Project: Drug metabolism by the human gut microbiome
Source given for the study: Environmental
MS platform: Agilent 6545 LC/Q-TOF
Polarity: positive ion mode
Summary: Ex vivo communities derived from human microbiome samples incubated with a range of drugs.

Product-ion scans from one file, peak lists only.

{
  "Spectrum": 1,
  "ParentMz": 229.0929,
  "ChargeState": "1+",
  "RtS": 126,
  "peaks": {"125.071": 29, "153.102": 8, "181.097": 100, "182.100": 14}
}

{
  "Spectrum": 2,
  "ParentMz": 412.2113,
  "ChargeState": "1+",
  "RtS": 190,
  "peaks": {"191.118": 100, "192.121": 93, "193.124": 7}
}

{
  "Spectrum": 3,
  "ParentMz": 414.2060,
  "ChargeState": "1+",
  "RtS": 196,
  "peaks": {"191.118": 100, "192.121": 18}
}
